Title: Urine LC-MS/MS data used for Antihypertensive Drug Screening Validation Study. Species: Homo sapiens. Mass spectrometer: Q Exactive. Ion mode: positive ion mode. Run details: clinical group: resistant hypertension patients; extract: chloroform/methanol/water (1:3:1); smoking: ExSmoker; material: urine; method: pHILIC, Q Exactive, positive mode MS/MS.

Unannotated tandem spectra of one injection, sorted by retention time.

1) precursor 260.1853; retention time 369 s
mz_values: [85.029,260.186,201.113,53.956]
intensity_values: [100,47,20,3]

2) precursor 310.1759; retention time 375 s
mz_values: [130.050,84.045,91.054,136.075,265.116,129.066,147.077,248.091,83.060,56.050,247.107,101.072]
intensity_values: [100,72,44,13,11,11,9,8,7,5,4,3]

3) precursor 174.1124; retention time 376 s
mz_values: [156.102,174.112,71.049,128.107,100.076,84.081,109.949,58.066,110.096,64.927,138.091,70.066,55.055,146.060,132.965,159.120,112.076,56.050]
intensity_values: [100,79,36,34,28,14,12,12,12,11,10,10,9,9,8,8,7,7]

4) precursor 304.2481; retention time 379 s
mz_values: [111.116,69.070,199.168,55.054,53.002]
intensity_values: [100,76,14,13,4]

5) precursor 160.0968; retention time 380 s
mz_values: [98.060,142.087,160.097,70.065,98.096,69.034,86.060,124.075,96.081,57.034,100.075,112.076]
intensity_values: [100,93,67,35,29,28,25,12,8,7,6,5]

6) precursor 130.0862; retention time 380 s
mz_values: [112.076,84.081,130.087,58.066,73.028,84.044,70.065,94.065,67.054,95.050]
intensity_values: [100,51,48,17,10,8,4,3,3,3]

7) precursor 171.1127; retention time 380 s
mz_values: [125.108,171.113,84.045,72.045,89.071,57.057,112.076,130.050,55.054,84.080,108.080,126.092,130.087,56.050]
intensity_values: [100,79,28,24,13,12,10,10,10,9,5,3,3,3]

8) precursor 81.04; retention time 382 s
mz_values: [54.034,53.998]
intensity_values: [100,30]

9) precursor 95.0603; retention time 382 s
mz_values: [53.998,54.034,95.060,68.050]
intensity_values: [100,84,35,7]

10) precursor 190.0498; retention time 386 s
mz_values: [162.055,190.048,116.050,89.038]
intensity_values: [100,41,25,15]

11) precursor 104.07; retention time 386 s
mz_values: [60.081,58.065,104.071,62.060,86.060]
intensity_values: [100,65,12,11,11]

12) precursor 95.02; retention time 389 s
mz_values: [53.998,54.034,68.050]
intensity_values: [100,88,4]

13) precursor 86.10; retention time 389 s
mz_values: [86.096,71.073,56.050,69.070]
intensity_values: [100,20,6,3]

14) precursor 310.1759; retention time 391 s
mz_values: [130.050,84.044,91.054,136.075,265.116,129.065,147.077,248.091,83.060,56.050,247.108]
intensity_values: [100,67,46,15,14,14,9,7,5,4,3]

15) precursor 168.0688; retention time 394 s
mz_values: [168.068,123.011,58.065,53.002,89.060,151.096,59.049,95.060,86.096,141.021,109.076,164.038,92.049,64.055]
intensity_values: [100,22,19,5,4,4,2,2,2,2,1,1,1,1]

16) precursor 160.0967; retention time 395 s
mz_values: [98.060,142.087,160.097,70.065,86.060,69.034,98.096,124.076,96.081,100.075,57.034,68.049,112.076]
intensity_values: [100,99,56,33,24,23,20,14,8,5,5,4,4]

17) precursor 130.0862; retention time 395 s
mz_values: [112.076,130.087,84.081,58.065,73.028,84.044,67.054,70.065,95.049,57.070,94.065]
intensity_values: [100,53,52,25,8,8,4,4,3,3,3]

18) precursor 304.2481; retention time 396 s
mz_values: [111.116,69.070,55.054,199.168,53.002]
intensity_values: [100,73,13,10,7]

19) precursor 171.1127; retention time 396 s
mz_values: [125.108,171.113,72.045,84.044,89.071,112.076,130.050,55.054,84.081,57.057,108.081,130.087,56.050,154.087,83.085]
intensity_values: [100,76,33,24,13,13,13,10,9,8,5,4,4,3,3]

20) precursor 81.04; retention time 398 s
mz_values: [54.034,53.998]
intensity_values: [100,38]

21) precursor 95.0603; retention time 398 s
mz_values: [53.998,54.034,95.060,68.049]
intensity_values: [100,75,41,7]

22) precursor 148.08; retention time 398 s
mz_values: [64.928,133.052,123.965,124.968,130.087,97.987,62.982]
intensity_values: [100,63,43,37,4,4,3]

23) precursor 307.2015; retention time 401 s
mz_values: [182.118,122.096,55.054,247.182,107.072,105.070,164.107,126.092,178.864,124.933,65.023]
intensity_values: [100,90,14,9,8,8,8,7,6,5,5]

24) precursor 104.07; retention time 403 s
mz_values: [60.081,58.065,62.060,86.060]
intensity_values: [100,48,21,6]

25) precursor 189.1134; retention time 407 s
mz_values: [107.060,189.113,148.087,66.034,133.052,106.904,123.965,64.927]
intensity_values: [100,76,44,40,4,4,3,3]

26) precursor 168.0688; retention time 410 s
mz_values: [168.068,123.011,58.065,89.060,59.049,151.096,95.060,141.021,53.002,109.076,86.096,129.085,59.033]
intensity_values: [100,22,20,6,5,4,4,4,2,1,1,1,1]

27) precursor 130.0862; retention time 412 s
mz_values: [112.076,84.081,130.087,58.065,73.028,84.044,67.054,88.075,94.065,95.049]
intensity_values: [100,51,47,12,9,7,6,4,4,4]

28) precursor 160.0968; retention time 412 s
mz_values: [98.060,142.087,160.097,70.065,86.060,69.034,98.096,124.076,96.081,57.034,100.075,68.050,112.076]
intensity_values: [100,97,56,39,31,31,22,12,9,6,6,5,4]

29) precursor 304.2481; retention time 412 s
mz_values: [111.116,69.070,199.169,55.054,53.002]
intensity_values: [100,69,12,10,6]

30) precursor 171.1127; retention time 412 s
mz_values: [125.108,171.113,72.045,84.045,89.071,112.076,130.050,84.080,55.055,57.057,108.081,83.085,130.105,130.087,130.066,69.070,56.050]
intensity_values: [100,87,36,29,22,18,15,12,11,7,5,5,5,5,4,4,4]

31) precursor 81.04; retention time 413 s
mz_values: [54.034,53.998]
intensity_values: [100,44]

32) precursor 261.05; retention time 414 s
mz_values: [164.071,244.027,149.047,146.060,91.054,119.049,136.075,147.045,121.029,107.114,140.180,96.936]
intensity_values: [100,68,16,7,7,6,5,5,4,3,3,3]

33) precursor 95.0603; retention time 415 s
mz_values: [53.998,54.034,95.060,68.050]
intensity_values: [100,79,26,3]

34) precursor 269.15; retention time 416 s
mz_values: [84.045,130.050,95.085,123.080,67.055,147.077,129.065,81.070,83.060,98.984,55.054,269.154,140.107,101.071,93.070,53.039,84.081,79.054,100.998,56.050,85.029,65.039]
intensity_values: [100,77,63,36,35,20,20,16,14,14,13,7,6,5,5,5,4,4,4,3,3,3]

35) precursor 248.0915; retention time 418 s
mz_values: [84.044,130.050,91.054,102.055,56.050,231.141,65.039,153.127,69.070,137.079,92.057]
intensity_values: [100,84,72,11,9,5,5,5,4,4,3]

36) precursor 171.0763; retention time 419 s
mz_values: [84.044,130.050,56.050,125.108]
intensity_values: [100,58,10,4]

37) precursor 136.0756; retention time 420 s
mz_values: [91.054,92.050,136.075,108.044,53.039,65.039,95.061,80.049]
intensity_values: [100,42,15,5,4,4,4,4]

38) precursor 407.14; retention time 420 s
mz_values: [258.031,286.027,318.055,230.037,167.072,346.083,364.093,407.139,139.055,126.046,166.064,152.062,175.030,173.015,228.124,140.062,168.058,189.009,200.027,222.055]
intensity_values: [100,80,61,46,19,18,15,13,13,9,8,7,7,7,5,5,5,5,4,4]

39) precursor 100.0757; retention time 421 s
mz_values: [100.075,83.073,82.065,55.054,68.050,56.050,58.029,67.042,67.055,72.044,57.034,55.042,54.034,80.049]
intensity_values: [100,14,12,7,6,5,3,3,2,2,2,2,1,1]

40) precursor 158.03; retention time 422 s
mz_values: [158.027,113.029,112.022,70.995,140.016,112.076,85.011,98.060,83.049]
intensity_values: [100,68,26,5,4,4,3,2,2]
